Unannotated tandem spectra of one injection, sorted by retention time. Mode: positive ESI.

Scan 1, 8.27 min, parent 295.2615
strong (>30%): 95.0855 231.2120 245.2207 245.2382 263.2328 264.2455
medium (5-30%): 109.1001 111.0776 112.1214 119.0818 121.1036 123.1182 125.0985 130.0897 157.1195 179.1559 193.1502 211.1616 235.2488 249.2179 256.2645 293.2394

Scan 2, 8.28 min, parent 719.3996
strong (>30%): 719.3954
medium (5-30%): 300.1740 599.4594 600.4437 639.5081 717.5187
weak (<5%): 173.0951 221.1198 247.1771 255.1219 277.1534 294.1712 336.1004 347.1780 357.3353 371.2292 445.2659 449.3238 493.3304 505.3657 532.3641 657.5090

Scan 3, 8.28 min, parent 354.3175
strong (>30%): 313.2909 327.2903 331.3079 332.3025 354.3214
medium (5-30%): 99.0775 103.0528 113.0788 115.0779 172.1408 181.0829 209.1863 237.2219 247.2439 293.2842 294.2832 309.2790 311.2939 312.0552 312.2859 314.3011 352.3606

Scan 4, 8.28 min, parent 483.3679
strong (>30%): 481.3600 483.3612
medium (5-30%): 125.0646 177.1140 193.1212 214.1378 285.2390 311.2557 373.3779 393.3257 449.4325 464.3705 466.3896 467.3920 481.2294 481.2871
weak (<5%): 251.1201 427.2014 480.3677

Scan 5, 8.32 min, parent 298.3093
strong (>30%): 257.2480 298.3059
medium (5-30%): 109.1046 140.0807 196.1074 200.1986 225.1290 229.2141 251.2331 256.2697 257.1900 258.2447 282.2800 296.2898
weak (<5%): 263.1308

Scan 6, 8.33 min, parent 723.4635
strong (>30%): 723.4645
medium (5-30%): 133.0859 193.0580 200.2086 269.2462 365.2183 721.4604 721.5562
weak (<5%): 155.0880 175.1297 196.1294 259.1235 371.2517 373.2283 411.2558 427.2118 497.3686 505.3635 684.4336 720.3788 720.4669 721.5061

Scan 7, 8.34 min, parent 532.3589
strong (>30%): 532.3573
medium (5-30%): 89.0616 133.0862 530.3817
weak (<5%): 109.0692 117.0907 125.1320 177.1140 221.1343 254.1365 336.2556 341.3407 386.3752 395.2293 419.2325 521.3618 521.8719 522.3687 523.3663 526.2823 529.3650 529.8736

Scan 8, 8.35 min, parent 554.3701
strong (>30%): 118.0805 177.1136 179.1434 190.1290 269.1764 276.1524 411.1051 554.3661
medium (5-30%): 133.0807 144.0974 169.0804 251.1417 270.2128 277.2619 293.1229 323.1430 339.2083 378.2065 472.3342 551.3375 551.6382 552.4730

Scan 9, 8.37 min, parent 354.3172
strong (>30%): 135.1126 243.2065 309.2831 331.3065
medium (5-30%): 89.0405 131.0904 149.1358 157.0869 171.1452 191.9988 200.1696 205.1068 234.0083 281.2784 291.2726 312.3365 327.2941 349.3224
weak (<5%): 256.2012

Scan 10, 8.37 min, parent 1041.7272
strong (>30%): 1041.7319
medium (5-30%): 655.4910 1037.7633 1038.7905
weak (<5%): 279.0855 295.1406 303.0877 319.1471 338.2428 342.3376 353.1865 511.2218 527.3339 545.3984 596.4224 605.4028 675.4394 759.5413 799.5232 953.6838 979.6951 1038.6813

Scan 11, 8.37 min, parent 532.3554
strong (>30%): 89.0601 207.1739 213.1121 240.1007 262.2585 263.2490 319.1886 419.2267 477.1955 525.2841 529.3804 532.3476
medium (5-30%): 176.1305 177.1087 337.0446 384.3157 414.9577 494.4177 515.3687 529.3439 530.1760 530.3480

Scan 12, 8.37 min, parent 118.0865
strong (>30%): 118.0879
medium (5-30%): 80.9385 98.9502

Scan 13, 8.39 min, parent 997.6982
strong (>30%): 997.7067
medium (5-30%): 101.0568 995.6586
weak (<5%): 97.0645 114.0675 117.0934 191.1424 228.0213 247.1131 249.1141 261.1814 329.2547 403.1633 408.2739 584.3997 624.4308 679.4398 785.5612 910.6711 965.5970 993.6752 994.6506

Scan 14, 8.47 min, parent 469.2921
strong (>30%): 469.2866
medium (5-30%): 136.1163 141.0873 148.9876 153.1335 159.1018 167.0371 195.1350 213.1487 213.1853 215.1581 241.1891 255.0305 265.2520 272.1134 368.2170 409.3461 413.2801 414.2524 418.3634 452.4047 467.4034

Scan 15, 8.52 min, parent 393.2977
strong (>30%): 393.2936
medium (5-30%): 95.0876 149.0241 167.0308 391.3316
weak (<5%): 130.0766 150.0411 167.8953 169.1192 185.1225 187.9723 209.0753 239.1570 251.0701 279.1373 334.8965 337.0981 349.1641 355.2696 359.1790 363.2407 391.2426

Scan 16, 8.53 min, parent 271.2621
strong (>30%): 243.2323
medium (5-30%): 153.1260 173.0413 173.1454 181.1573 211.1970 220.2120 227.0602 229.2095 244.2360 263.2524

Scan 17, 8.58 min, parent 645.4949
strong (>30%): 645.4908
medium (5-30%): 117.0919 126.0522 133.0886 184.0738 219.1542 233.1758 235.0491 243.1293 247.2047 253.1045 277.1366 282.2474 321.2448 361.1861 361.3046 365.2060 477.3563 532.2584 643.4521 643.5293 643.6010

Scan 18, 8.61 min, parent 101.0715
strong (>30%): 100.0736 101.0705
medium (5-30%): 100.9472 101.3448

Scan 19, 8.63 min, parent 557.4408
strong (>30%): 557.4437
medium (5-30%): 115.1208 117.0857 122.1120 175.1343 209.1544 223.0998 235.2180 254.2455 264.2663 268.2714 285.2953 294.2948 313.2637 324.2874 351.2019 389.2393 523.4904 537.5323 554.4559 555.3575 555.4143

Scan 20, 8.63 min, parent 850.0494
strong (>30%): 807.9990 850.0454
medium (5-30%): 230.9296 543.9642 675.9796 809.0087 809.9958 847.5900
weak (<5%): 155.9838 189.1354 245.9332 281.2500 300.9132 329.1570 419.2236 477.3713 483.3090 523.9397 535.3862 563.9738 627.9742 635.4431

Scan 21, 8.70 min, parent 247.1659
strong (>30%): 124.0866
medium (5-30%): 91.0518 95.0835 125.0912 206.1430
weak (<5%): 126.1552

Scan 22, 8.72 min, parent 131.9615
strong (>30%): 121.9662
medium (5-30%): 103.9574 122.9695 131.9590
weak (<5%): 86.0995 114.0543 120.9626 123.9692

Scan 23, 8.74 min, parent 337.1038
strong (>30%): 337.1056
medium (5-30%): 137.0579 223.1026 268.2595 321.3119 335.1468 335.2674
weak (<5%): 87.0419 125.1126 167.1871 303.2922 320.2227 320.2899 334.1312 335.2228 335.3162

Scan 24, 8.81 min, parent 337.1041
strong (>30%): 337.1042
weak (<5%): 123.0791 139.1438 142.1209 153.0952 169.0493 179.0928 200.1042 279.2305 289.1399 298.3105 321.3148 335.1158 335.1479 335.2122

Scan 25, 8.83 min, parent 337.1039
strong (>30%): 337.1059
medium (5-30%): 109.1020 111.0765 124.0751 143.1079 194.0934 201.0112 211.2103 303.3004 319.2859 321.3136 335.1737
weak (<5%): 198.1891 277.1527 281.1356 333.2664 335.2249

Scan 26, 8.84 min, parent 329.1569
strong (>30%): 245.8883 329.1535
medium (5-30%): 96.0870 148.0633 149.0621 190.1319 196.1031 251.1242 270.2739 307.0362 327.2525

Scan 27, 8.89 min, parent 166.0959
strong (>30%): 166.0958
medium (5-30%): 123.0450
weak (<5%): 115.0192

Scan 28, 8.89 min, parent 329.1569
strong (>30%): 329.1577
medium (5-30%): 95.0905 107.0846 139.0741 153.0929 163.1094 163.1346 250.9933 259.1407 271.1518 278.9332 291.2363 310.3095 327.2404

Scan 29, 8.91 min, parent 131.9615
strong (>30%): 121.9679
medium (5-30%): 103.9534 105.0691 122.9616 123.9618 131.9602

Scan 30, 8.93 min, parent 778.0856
strong (>30%): 693.9951 778.0888
medium (5-30%): 89.0613 117.0915 133.0850 149.1346 175.1301 177.1073 203.1278 233.1872 251.1827 255.1621 268.0190 291.2153 334.2212 449.9617 541.9855 561.9794 663.4404 695.0037 736.0598 775.5974

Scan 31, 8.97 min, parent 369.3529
strong (>30%): 149.1339 159.1348 161.1326 175.1487 189.1537 199.1396 209.1548 221.2357 233.2097 246.2195 256.2003 261.2325 268.2581 285.0049 291.3021 293.2167 312.0794 317.2622 333.2929 351.2843 355.0464 367.3217

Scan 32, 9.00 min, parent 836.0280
strong (>30%): 227.1997 233.1734 675.9786 808.0019 836.0373
medium (5-30%): 111.0848 111.1143 132.0689 175.1286 185.0536 186.0738 195.1447 203.1262 206.0889 283.2302 289.2465 319.9350 425.3132 545.3789 635.4829 808.9964 833.5784

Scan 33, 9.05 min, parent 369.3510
strong (>30%): 161.1280 369.3546
medium (5-30%): 99.0468 111.1189 127.1149 129.0518 147.1154 157.0952 169.0812 187.1393 227.0904 235.1821 247.2435 257.1545 259.1844 299.0545 300.0530 327.0727 350.3168 352.3428 355.0768 367.3101

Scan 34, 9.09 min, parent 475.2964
strong (>30%): 251.0435 307.1078 363.1760 419.2350 475.2916
medium (5-30%): 151.1436 250.2464 251.2269 252.0481 253.0482 271.0819 308.1131 364.1630 365.1663 398.1793 420.2304 458.3899 472.3340 473.1014 473.3076
weak (<5%): 335.2776 434.1894

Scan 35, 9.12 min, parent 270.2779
strong (>30%): 270.2812
medium (5-30%): 86.0997 93.0648 99.0770 121.0984 143.0990 153.0910 158.1532 167.0905 168.1071 171.0973 179.1049 213.0083 253.1333

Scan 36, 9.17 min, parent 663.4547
strong (>30%): 327.0789 383.1430 439.2016 495.2657 496.2711 551.3351 607.3846 663.4589
medium (5-30%): 175.1364 231.1976 237.1426 239.2369 291.2194 307.1063 351.3398 384.1396 440.2111 552.3320 553.3271 608.3783 609.4070 661.5105

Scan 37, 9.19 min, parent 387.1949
strong (>30%): 201.1301 215.0904 291.1542 295.0238 296.0086 341.2015 348.1602 351.1931 385.2557
medium (5-30%): 291.1965 363.0798 368.3039 385.3402

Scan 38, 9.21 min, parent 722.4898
strong (>30%): 383.1382 439.2010 495.2649 551.3290 663.4546 664.4539
medium (5-30%): 175.1301 251.0449 327.0755 328.0800 384.1402 440.2081 496.2693 552.3270 553.3336 607.3919 608.3927
weak (<5%): 134.0879 137.1158 233.1717 497.2629 665.4685

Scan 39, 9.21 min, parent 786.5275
strong (>30%): 124.0873 495.2626 663.4526
medium (5-30%): 101.0611 117.0864 125.0780 135.0992 157.1176 173.1232 221.1540 383.1402 439.2095 440.2041 496.2622 551.3187 563.3820 607.3962 608.3969 664.4605 665.4540 783.6088 786.5244

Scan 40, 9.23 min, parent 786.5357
strong (>30%): 124.0862 495.2670 663.4573
medium (5-30%): 115.0755 115.1105 125.0878 157.1179 175.1336 233.1735 291.2263 327.0837 383.0963 383.1368 439.2005 440.2146 496.2727 551.3363 552.3342 607.3850 664.4521 665.4570 786.5285

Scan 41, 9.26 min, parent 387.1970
strong (>30%): 98.9861 153.0556 177.0922 223.0679 223.1350 224.0581 228.1842 241.1401 252.9961 259.1853 292.1775 295.8503 371.2214 385.1780 385.3679
medium (5-30%): 297.6978

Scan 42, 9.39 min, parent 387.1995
strong (>30%): 385.3458 387.2020
medium (5-30%): 97.0648 97.0972 98.0618 101.0630 109.0811 127.1150 152.1000 166.0871 174.1364 231.1669 272.2034 298.3033 322.3303 341.1968 371.2341
weak (<5%): 167.1630 191.2147 321.3143 385.2868

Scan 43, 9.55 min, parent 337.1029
strong (>30%): 337.1072
medium (5-30%): 125.0595 151.1506 161.1346 215.0801 261.1828 317.2823 318.2802 320.1901 321.3160 335.1183 335.2072 335.2265

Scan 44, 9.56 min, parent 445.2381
strong (>30%): 445.2407
medium (5-30%): 99.0383 99.1128 111.0433 139.0775 187.1232 205.1948 215.1270 336.2716 395.2427 399.2340 401.9550 426.2010 430.0992 443.3317
weak (<5%): 440.6664

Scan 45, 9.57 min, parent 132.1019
strong (>30%): 121.9667 132.0994
medium (5-30%): 86.0966

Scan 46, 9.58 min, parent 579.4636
strong (>30%): 282.2738 577.5138 579.4564
medium (5-30%): 123.0743 171.1099 177.1076 191.1050 222.1136 228.9749 283.2939 297.2494 323.1559 335.1914 341.3448 379.2841 437.2211 467.2825 564.5174 576.4956 577.3456 577.4395 577.4808

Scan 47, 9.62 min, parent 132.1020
strong (>30%): 121.9636 132.1049
medium (5-30%): 86.0966

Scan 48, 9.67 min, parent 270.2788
strong (>30%): 270.2757
medium (5-30%): 175.0932 213.0542 242.1943

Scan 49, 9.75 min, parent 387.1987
strong (>30%): 387.1990
medium (5-30%): 197.1162 221.1524 261.1356 283.1608 309.1592 313.3248 325.1650 327.0764 342.0847 351.2182 385.2589 385.2884
weak (<5%): 188.1552 328.0708

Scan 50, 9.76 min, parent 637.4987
strong (>30%): 637.5030
medium (5-30%): 117.0897 124.0817 165.0909 166.0957 179.1283 200.1230 203.1327 256.2563 311.2446 337.2160 338.3506 341.0941 469.2845 497.3875 519.2540 524.3815 530.2924 559.5349 575.5510
weak (<5%): 617.5258 634.3233

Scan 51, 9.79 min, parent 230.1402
strong (>30%): 211.1622 230.1392

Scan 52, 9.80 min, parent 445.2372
strong (>30%): 445.2345
medium (5-30%): 165.0879 167.0266 177.0977 268.9794 285.1679 359.0255 383.1909 414.1797 443.2845 443.3275
weak (<5%): 113.0567 133.0809

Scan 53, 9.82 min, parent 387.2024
strong (>30%): 387.1982
medium (5-30%): 98.9827 169.1213 207.1021 251.1695 283.1476 304.3107 312.1437 323.9588 329.0070 385.2473 385.2962
weak (<5%): 309.1454 321.1101

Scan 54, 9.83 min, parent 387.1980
strong (>30%): 387.1991
medium (5-30%): 123.0859 166.0945 177.1277 181.0840 188.1565 225.0486 250.9975 268.2232 311.2171 341.1975 350.0149 368.3346 385.1897 385.2547 385.2992
weak (<5%): 177.1827

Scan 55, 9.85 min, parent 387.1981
strong (>30%): 385.2557 387.1987
medium (5-30%): 86.0936 98.9863 176.9887 223.0644 266.2186 279.2254 339.3383 354.3292 364.9136 371.1815 385.1901 385.2886
weak (<5%): 113.8787 139.0450

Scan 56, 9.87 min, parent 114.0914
strong (>30%): 114.0904
medium (5-30%): 97.0659

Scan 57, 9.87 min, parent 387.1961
strong (>30%): 387.1917
medium (5-30%): 139.1062 161.1389 253.1380 253.1829 255.1167 283.1414 308.2551 321.1472 326.9931 327.2492 339.3445 341.1987 351.2158 367.2815 385.3060

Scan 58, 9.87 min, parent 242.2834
strong (>30%): 242.2860
medium (5-30%): 123.0759 144.1092 192.8689 209.1588
weak (<5%): 179.9784

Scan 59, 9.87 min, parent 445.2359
strong (>30%): 445.2352
medium (5-30%): 155.1027 255.1533 295.1509 342.3123 366.2716 382.4047 387.2440 409.2497 427.2682 429.0828 442.1743 443.3357 443.4267
weak (<5%): 439.1498

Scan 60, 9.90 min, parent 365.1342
strong (>30%): 365.1310
medium (5-30%): 149.0192 169.0834 181.0779 191.1020 243.8767 275.2611 363.1671 363.2365 363.2670
weak (<5%): 237.0968

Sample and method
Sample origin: Homo sapiens
Instrument: maXis
Preparation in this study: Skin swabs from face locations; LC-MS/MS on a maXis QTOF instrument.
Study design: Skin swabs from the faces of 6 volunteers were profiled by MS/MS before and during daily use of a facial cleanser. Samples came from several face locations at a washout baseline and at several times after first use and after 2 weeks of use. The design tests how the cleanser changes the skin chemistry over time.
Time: day 14, 84 hours after use
Treatment: Colgate facial cleanser
Material: facial skin swab
Data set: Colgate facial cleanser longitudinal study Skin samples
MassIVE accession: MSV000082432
